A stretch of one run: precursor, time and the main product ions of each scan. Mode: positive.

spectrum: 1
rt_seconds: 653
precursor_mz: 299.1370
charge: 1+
mzs: [212.1847, 226.1829, 238.2283, 239.1832, 240.2175, 254.1876, 255.2010, 256.2265, 257.2145, 271.2350, 272.2225, 281.2498, 282.2131, 284.2003]
intensities: [80, 145, 76, 186, 231, 142, 157, 76, 180, 1000, 118, 122, 152, 254]

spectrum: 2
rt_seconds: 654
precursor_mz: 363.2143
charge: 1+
mzs: [121.1276, 241.2357, 249.2477, 251.2325, 267.2711, 269.2852, 279.2652, 281.2748, 291.2627, 297.2773, 309.3318, 315.3106, 327.3003, 345.2941]
intensities: [134, 84, 91, 81, 318, 167, 82, 186, 172, 225, 646, 76, 1000, 550]

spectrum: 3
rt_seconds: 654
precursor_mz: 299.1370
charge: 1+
mzs: [212.1677, 225.1510, 226.1594, 238.2197, 239.1975, 240.1921, 254.2089, 255.2313, 257.2115, 271.2254, 272.2140, 281.2026, 282.2198, 284.2001]
intensities: [77, 70, 124, 74, 180, 218, 159, 172, 164, 1000, 124, 151, 163, 271]

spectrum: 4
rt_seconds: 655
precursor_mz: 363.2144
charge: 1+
mzs: [121.0921, 241.2171, 249.2522, 251.2700, 267.2541, 269.2435, 279.2375, 281.2988, 291.2697, 297.2603, 309.2855, 315.2801, 327.2951, 345.2926]
intensities: [130, 74, 78, 78, 295, 147, 75, 167, 169, 238, 572, 68, 1000, 553]

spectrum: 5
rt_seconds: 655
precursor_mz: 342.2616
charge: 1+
mzs: [99.1021, 121.0948, 144.0990, 157.0323, 163.1626, 181.1367, 199.2534, 283.2506, 324.3135]
intensities: [20, 33, 26, 31, 285, 338, 34, 1000, 29]

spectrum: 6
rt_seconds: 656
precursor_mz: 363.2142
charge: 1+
mzs: [121.0885, 241.2262, 249.2183, 251.3179, 267.2359, 269.2584, 279.2418, 281.2392, 291.2585, 297.2522, 309.2694, 315.2583, 327.2844, 345.2718]
intensities: [117, 83, 89, 74, 276, 147, 72, 169, 167, 188, 617, 77, 1000, 543]

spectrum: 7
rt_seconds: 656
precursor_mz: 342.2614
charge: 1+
mzs: [121.0989, 144.1211, 157.0400, 163.1087, 181.1168, 199.1786, 283.2478]
intensities: [32, 25, 41, 265, 294, 27, 1000]

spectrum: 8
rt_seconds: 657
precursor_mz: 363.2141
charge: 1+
mzs: [121.0991, 241.1699, 249.2307, 251.1860, 267.2030, 269.2467, 279.2422, 281.2257, 291.2376, 297.2498, 309.2511, 315.2960, 327.2723, 345.2610]
intensities: [126, 83, 81, 84, 311, 151, 88, 165, 160, 208, 602, 75, 1000, 552]

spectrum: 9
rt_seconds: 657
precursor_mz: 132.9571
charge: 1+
mzs: [88.9650, 90.0132, 91.0438, 93.1059, 101.0073, 105.0999, 115.1553]
intensities: [824, 25, 100, 62, 579, 1000, 33]

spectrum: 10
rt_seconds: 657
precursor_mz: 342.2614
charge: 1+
mzs: [121.1213, 144.1410, 157.0953, 163.1268, 181.1576, 199.0865, 283.2656, 324.3568]
intensities: [30, 31, 38, 253, 292, 28, 1000, 27]

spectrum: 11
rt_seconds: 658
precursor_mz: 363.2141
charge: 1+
mzs: [121.0796, 225.1714, 241.1688, 249.2805, 267.2078, 269.2350, 279.2028, 281.2385, 291.2183, 297.2373, 309.2581, 315.2627, 327.2679, 345.2643]
intensities: [129, 68, 93, 82, 305, 152, 74, 176, 185, 252, 665, 69, 1000, 578]

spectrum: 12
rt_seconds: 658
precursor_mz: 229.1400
mzs: [83.0693, 129.0333, 141.1039, 147.0775, 169.1899, 173.1841, 187.1979, 193.2092, 194.2300, 197.1084, 201.2122, 211.1051, 212.1663, 214.2169]
intensities: [36, 379, 38, 418, 42, 57, 68, 104, 42, 85, 80, 1000, 118, 55]

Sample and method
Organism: Homo sapiens
Acquired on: LTQ Orbitrap Velos (Thermo Scientific)
Study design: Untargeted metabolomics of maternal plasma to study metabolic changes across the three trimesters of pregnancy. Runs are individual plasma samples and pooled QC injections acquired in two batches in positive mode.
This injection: material: maternal plasma
Dataset: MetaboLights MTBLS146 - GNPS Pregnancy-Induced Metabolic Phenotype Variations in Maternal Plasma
